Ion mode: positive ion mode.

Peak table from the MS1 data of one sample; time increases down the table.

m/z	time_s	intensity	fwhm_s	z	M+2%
322.102	148	9.1e0	3	-	-
145.932	149	1.2e1	5	-	-
102.012	149	1.1e1	11	-	-
128.953	149	4.7e1	28	-	-
215.138	149	1.1e1	5	-	-
100.511	149	7.1e0	7	-	-
130.006	150	1.3e1	6	-	-
112.957	150	1.0e1	4	-	-
111.024	151	1.7e1	12	-	-
116.071	151	1.3e1	3	-	-
158.003	152	2.8e1	4	-	-
112.017	152	6.1e0	12	-	-
111.019	152	1.8e1	17	-	-
102.017	152	1.4e1	16	-	-
131.049	154	3.0e1	2	-	-
145.929	154	1.7e1	6	-	-
389.214	154	9.1e0	4	-	-
107.049	154	6.6e0	4	-	-
276.153	154	6.1e0	4	-	-
110.018	154	8.9e0	9	-	-
158.000	155	2.4e1	4	-	-
115.965	157	1.1e1	14	-	-
156.970	157	8.4e0	6	-	-
111.985	157	8.1e0	6	-	-
368.097	158	3.4e1	4	-	-
149.953	158	6.1e0	4	-	-
130.967	159	4.8e1	23	-	-
182.966	159	1.2e1	4	-	-
252.072	159	2.8e1	3	-	-
382.168	160	1.5e1	4	-	-
110.024	160	7.1e0	7	-	-
141.960	161	5.3e1	21	-	-
102.016	163	1.3e1	5	-	-
171.992	163	1.1e1	8	-	-
404.149	164	3.8e1	5	-	-
112.967	164	1.0e1	3	-	-
117.931	164	1.0e1	4	-	-
156.962	164	9.1e0	5	-	-
130.007	165	1.5e1	9	-	-
158.003	165	2.9e1	18	-	-
201.122	165	9.5e0	4	-	-
102.089	166	5.8e0	4	-	-
243.134	167	1.1e1	4	-	-
116.977	167	8.1e0	5	-	-
145.935	168	1.7e1	10	-	-
159.966	168	1.0e1	7	-	-
143.962	169	9.1e0	8	-	-
158.008	170	3.0e1	3	-	-
233.149	171	4.6e1	3	-	-
401.209	172	8.1e0	3	-	-
110.017	172	1.2e1	4	-	-
100.507	173	9.1e0	4	-	-
171.995	173	8.1e0	8	-	-
130.006	174	1.3e1	11	-	-
156.970	174	1.1e1	5	-	-
363.161	175	2.2e1	3	-	-
111.986	176	1.4e1	12	-	-
102.094	176	1.0e1	6	-	-
139.962	176	6.1e0	4	-	-
135.102	177	2.9e1	4	-	-
314.175	177	1.7e1	3	-	-
184.995	177	8.1e0	5	-	-
208.946	178	8.1e0	4	-	-
100.507	179	8.1e0	6	-	-
116.074	179	7.0e0	3	-	-
229.151	179	1.5e1	5	-	-
115.967	180	1.3e1	5	-	-
159.968	181	1.1e1	4	-	-
142.969	181	1.0e1	4	-	-
186.956	181	2.5e1	4	-	-
145.930	181	1.0e1	5	-	-
156.966	183	6.1e0	8	-	-
187.958	183	6.1e0	4	-	-
158.001	184	2.9e1	4	-	-
253.118	186	2.0e1	3	-	-
158.006	186	2.5e1	3	-	-
154.996	186	9.2e0	5	-	-
229.156	187	4.6e1	6	-	-
186.959	187	3.7e1	3	-	-
112.958	187	1.1e1	12	-	-
141.961	188	5.2e1	31	-	-
158.002	189	2.8e1	3	-	-
111.019	189	2.2e1	11	-	-
143.040	189	7.1e0	4	-	-
116.070	189	8.9e0	4	-	-
110.015	190	9.1e0	4	-	-
230.150	190	7.1e0	10	-	-
100.506	191	1.2e1	6	-	-
158.005	192	2.5e1	3	-	-
102.017	192	1.6e1	6	-	-
130.009	192	1.2e1	7	-	-
112.962	192	1.4e1	6	-	-
146.062	193	1.7e1	4	-	-
145.927	193	1.6e1	6	-	-
113.057	193	8.1e0	2	-	-
221.096	193	6.6e0	4	-	-
186.959	194	2.5e1	5	-	-
307.165	194	4.7e1	3	-	-
231.064	194	1.6e1	3	-	-
376.170	195	1.3e1	3	-	-
302.129	195	1.0e1	3	-	-
139.966	198	7.1e0	5	-	-
359.232	198	4.4e1	2	-	-
111.021	199	2.9e1	24	-	-
126.961	200	8.1e0	4	-	-
128.952	200	4.4e1	50	-	-
186.955	200	3.0e1	8	-	-
143.959	200	9.8e0	4	-	-
115.968	201	9.5e0	10	-	-
361.119	202	6.2e0	6	-	-
112.016	203	1.3e1	5	-	-
112.959	203	9.1e0	3	-	-
116.977	203	5.8e0	2	-	-
114.092	204	1.1e1	4	-	-
114.972	204	1.1e1	5	-	-
524.723	204	1.0e1	3	-	-
154.983	206	7.1e0	7	-	-
147.044	206	2.0e1	4	-	-
110.017	206	1.1e1	3	-	-
480.085	206	6.1e0	2	-	-
100.509	207	9.1e0	14	-	-
503.206	207	7.5e0	4	-	-
111.977	208	1.4e1	4	-	-
597.133	209	7.1e0	5	-	-
186.953	209	2.7e1	4	-	-
112.957	209	9.1e0	5	-	-
102.011	210	1.4e1	8	-	-
112.018	210	1.3e1	2	1	-
111.988	210	1.8e1	3	-	-
115.964	211	9.1e0	2	-	-
581.138	211	7.1e0	6	-	-
149.959	211	5.9e0	9	-	-
130.013	212	1.2e1	4	-	-
186.957	212	3.1e1	6	-	-
158.005	213	3.3e1	9	-	-
130.155	213	9.1e0	5	-	-
347.133	213	4.8e1	3	-	-
102.091	213	8.1e0	7	-	-
139.025	213	7.6e0	5	-	-
117.092	214	2.5e1	3	-	-
127.074	214	2.3e1	2	-	-
102.013	214	1.5e1	14	-	-
233.983	214	1.5e1	3	-	-
110.018	214	1.3e1	5	-	-
145.932	215	1.3e1	4	-	-
115.967	215	1.3e1	3	-	-
158.001	216	2.8e1	9	-	-
130.005	216	1.3e1	4	-	-
139.021	216	9.1e0	4	-	-
327.211	216	6.1e0	4	-	-
1161.278	217	1.9e1	3	-	-
338.543	217	1.7e1	3	-	-
613.131	217	4.2e1	3	-	-
635.069	218	2.0e1	3	-	-
159.967	218	9.9e0	4	-	-
139.989	219	6.1e0	7	-	-
154.993	219	8.9e0	5	-	-
728.194	220	6.1e0	3	-	-
565.149	220	1.1e1	5	-	-
444.208	221	2.7e1	3	-	-
112.015	221	1.3e1	3	-	-
114.960	221	1.1e1	4	-	-
110.019	221	1.0e1	5	-	-
102.090	222	9.1e0	6	-	-
117.955	223	8.1e0	5	-	-
112.959	223	1.5e1	6	-	-
141.958	224	4.1e1	13	-	-
744.192	224	9.1e0	3	-	-
100.506	224	9.1e0	6	-	-
186.957	225	3.5e1	9	-	-
409.189	226	1.0e1	5	-	-
265.153	228	5.2e1	2	-	-
102.011	228	9.1e0	2	-	-
680.060	228	5.2e1	4	-	-
607.593	228	5.1e1	3	-	-
130.007	228	1.3e1	12	-	-
925.644	228	1.1e1	3	-	-
1246.182	228	8.1e0	3	-	-
635.065	229	5.3e1	3	-	-
681.061	229	5.2e1	5	-	-
608.593	229	3.8e1	6	-	-
1183.233	229	1.5e1	4	-	-
629.120	229	1.1e1	5	-	-
725.050	229	6.1e0	3	-	-
614.140	229	4.9e1	7	-	-
924.624	229	1.8e1	3	-	-
159.969	230	2.0e1	4	-	-
102.092	231	7.8e0	6	-	-
595.139	232	8.8e0	5	-	-
156.962	232	8.1e0	3	-	-
600.094	233	2.4e1	3	-	-
189.128	233	1.8e1	3	-	-
159.966	233	1.0e1	6	-	-
598.156	233	7.1e0	4	-	-
422.161	233	5.1e1	2	-	-
172.000	233	6.1e0	5	-	-
618.064	234	2.7e1	2	-	-
102.088	234	1.0e1	8	-	-
154.986	234	9.1e0	5	-	-
263.144	235	8.1e0	5	-	-
449.101	236	2.4e1	3	-	-
385.124	236	1.9e1	2	-	-
139.020	236	9.1e0	5	-	-
665.064	236	2.7e1	6	-	-
610.145	237	3.4e1	3	-	-
112.015	237	1.6e1	17	-	-
757.181	237	8.7e0	4	-	-
102.092	238	1.1e1	4	-	-
158.005	239	3.3e1	9	-	-
112.962	239	1.2e1	4	-	-
131.968	239	6.1e0	5	-	-
186.955	240	2.7e1	4	-	-
596.167	240	2.7e1	4	-	-
394.180	241	6.1e0	3	-	-
141.962	242	4.5e1	16	-	-
111.017	242	2.9e1	7	-	-
114.974	242	1.3e1	2	-	-
139.024	243	8.1e0	6	-	-
102.095	243	8.1e0	4	-	-
143.959	244	9.9e0	7	-	-
900.129	244	1.9e1	3	-	-
593.616	244	1.9e1	3	-	-
1695.434	245	5.3e1	2	-	-
1716.441	245	8.1e0	2	-	-
727.199	245	3.8e1	4	1	-
592.609	245	3.1e1	4	-	-
280.026	245	2.4e1	4	-	-
589.112	245	2.1e1	4	-	-
604.102	245	1.0e1	3	-	-
102.091	246	1.3e1	2	-	-
158.000	247	2.8e1	3	-	-
141.959	247	2.7e1	6	-	-
322.182	247	2.4e1	5	-	-
114.969	247	9.0e0	4	-	-
447.093	248	9.1e0	5	-	-
151.041	249	1.8e1	5	-	-
610.247	249	1.7e1	5	-	-
102.014	249	1.2e1	6	-	-
112.954	249	9.1e0	5	-	-
582.156	249	6.1e0	4	-	-
158.004	249	2.6e1	5	-	-
111.984	249	1.6e1	10	-	-
100.510	249	6.1e0	4	-	-
184.977	250	6.1e0	5	-	-
1183.198	250	3.1e1	3	-	-
310.043	250	2.2e1	5	-	-
659.106	250	1.8e1	4	-	-
610.258	250	1.3e1	5	-	-
592.105	251	4.4e1	3	-	-
664.053	251	3.6e1	5	-	-
619.061	251	3.4e1	3	-	-
660.075	251	1.1e1	2	-	-
130.006	251	9.8e0	5	-	-
548.141	251	3.3e1	4	-	-
330.551	251	3.0e1	3	-	-
618.552	251	1.1e1	4	-	-
603.121	251	9.8e0	3	-	-
551.139	252	2.3e1	2	-	-
593.124	252	1.6e1	3	-	-
100.506	252	8.1e0	6	-	-
182.972	253	1.0e1	3	-	-
102.011	253	8.1e0	3	-	-
634.218	254	2.5e1	3	-	-
115.966	254	1.3e1	8	-	-
154.990	254	1.1e1	5	-	-
159.970	254	1.0e1	5	-	-
612.112	254	8.1e0	5	-	-
143.956	254	6.1e0	4	-	-
145.940	255	1.6e1	4	-	-
493.124	255	1.2e1	3	-	-
102.015	255	1.5e1	16	-	-
141.962	256	4.1e1	9	-	-
145.927	257	1.3e1	8	-	-
100.503	257	6.1e0	3	-	-
648.071	258	4.0e1	3	-	-
651.074	258	1.2e1	3	-	-
156.964	258	9.1e0	4	-	-
346.215	258	8.1e0	3	-	-
617.153	258	1.6e1	4	-	-
112.956	258	1.1e1	3	-	-
617.130	259	1.3e1	5	-	-
158.002	261	2.8e1	13	-	-
111.984	261	1.8e1	10	-	-
114.974	261	1.3e1	4	-	-
338.077	261	1.4e1	3	-	-
110.017	261	1.4e1	5	-	-
117.928	261	7.1e0	4	-	-
112.015	262	1.6e1	16	-	-
102.010	262	1.2e1	8	-	-
154.994	262	1.1e1	5	-	-
114.967	262	9.1e0	9	-	-
130.008	262	1.6e1	14	-	-
102.092	262	1.2e1	3	-	-
115.957	262	6.1e0	6	-	-
611.163	263	2.2e1	4	-	-
105.035	264	4.0e1	3	-	-
202.090	264	1.8e1	4	-	-
542.196	264	1.6e1	4	-	-
180.083	264	1.1e1	2	-	-
141.959	265	4.3e1	19	-	-
100.507	265	9.9e0	7	-	-
186.958	265	3.7e1	16	-	-
771.204	265	2.9e1	3	-	-
801.163	265	2.7e1	5	-	-
678.079	266	4.5e1	3	-	-
819.192	266	3.5e1	4	-	-
373.248	266	1.8e1	2	-	-
143.964	266	1.2e1	3	-	-
158.006	267	2.6e1	8	-	-
804.082	267	6.8e0	5	-	-
130.968	268	5.1e1	4	-	-
115.965	268	1.4e1	3	-	-
156.971	268	8.1e0	4	-	-
737.392	269	1.4e1	5	-	-
737.062	269	2.3e1	5	-	-
248.972	269	1.2e1	3	-	-
483.236	270	4.5e1	5	-	-
112.012	270	1.7e1	5	-	-
736.740	270	1.4e1	4	-	-
143.039	270	8.1e0	5	-	-
208.945	270	6.1e0	4	-	-
801.216	271	3.3e1	3	-	-
374.221	271	1.1e1	4	-	-
179.076	271	6.1e0	4	-	-
141.963	272	4.4e1	7	-	-
112.955	272	1.5e1	4	-	-
111.988	272	1.5e1	3	-	-
319.078	273	4.9e1	2	-	-
142.965	273	1.0e1	4	-	-
102.090	273	8.3e0	8	-	-
186.954	274	2.8e1	5	-	-
130.005	274	1.2e1	11	-	-
102.013	274	1.7e1	5	-	-
110.017	274	1.5e1	5	-	-
579.159	275	1.8e1	3	-	-
755.175	276	2.3e1	4	-	-
236.946	276	6.1e0	5	-	-
143.112	276	6.1e0	3	-	-
819.186	276	1.6e1	4	-	-
156.965	276	8.4e0	4	-	-
819.205	277	1.3e1	4	-	-
111.019	277	4.4e1	44	-	-
461.763	277	1.1e1	2	-	-
356.228	278	1.9e1	4	-	-
112.016	278	1.8e1	9	-	-
110.019	278	1.4e1	14	-	-
111.988	279	1.3e1	4	-	-
115.965	280	1.3e1	5	-	-
193.088	280	1.0e1	4	-	-
358.140	280	5.3e1	3	-	-
137.060	280	2.2e1	3	-	-
145.930	280	1.6e1	3	-	-
114.972	280	1.0e1	6	-	-
595.160	281	4.0e1	16	-	-
100.506	281	9.1e0	3	-	-
139.025	281	6.1e0	5	-	-
158.003	281	2.7e1	11	-	-
128.953	282	5.2e1	62	-	-
569.203	282	1.1e1	2	-	-
596.156	282	1.7e1	4	-	-
154.991	282	1.4e1	4	-	-
165.052	283	2.9e1	3	-	-
289.992	283	2.1e1	4	-	-
143.980	283	6.1e0	5	-	-
142.959	285	8.6e0	12	-	-
156.967	285	1.0e1	3	-	-
126.957	286	7.1e0	3	-	-
171.991	287	1.3e1	3	-	-
100.508	289	1.0e1	5	-	-
114.971	289	1.9e1	6	-	-
112.013	290	1.7e1	7	-	-
102.090	290	6.1e0	4	-	-
111.019	290	4.8e1	4	-	-
115.963	291	1.6e1	4	-	-
428.065	291	3.0e1	4	2	-
856.145	291	2.6e1	4	-	-
679.088	291	2.3e1	3	-	-
800.208	291	2.2e1	5	-	-
816.190	291	1.1e1	3	-	-
624.279	292	2.2e1	6	-	-
678.093	292	2.6e1	4	-	-
814.158	292	6.1e0	3	-	-
814.670	292	6.1e0	4	-	-
795.123	293	1.3e1	2	1	-
143.957	293	6.8e0	4	-	-
793.175	294	4.3e1	3	-	-
826.146	294	2.5e1	4	-	-
797.686	294	1.2e1	3	-	-
112.954	294	1.0e1	4	-	-
110.018	294	1.2e1	5	-	-
102.095	294	8.1e0	5	-	-
112.974	294	7.9e0	3	-	-
114.969	295	1.4e1	5	-	-
100.508	295	7.9e0	3	-	-
385.127	295	5.1e1	4	-	-
117.934	295	7.1e0	4	-	-
158.001	296	3.4e1	4	-	-
169.979	297	1.6e1	6	-	-
331.152	297	7.1e0	5	-	-
145.926	298	8.1e0	5	-	-
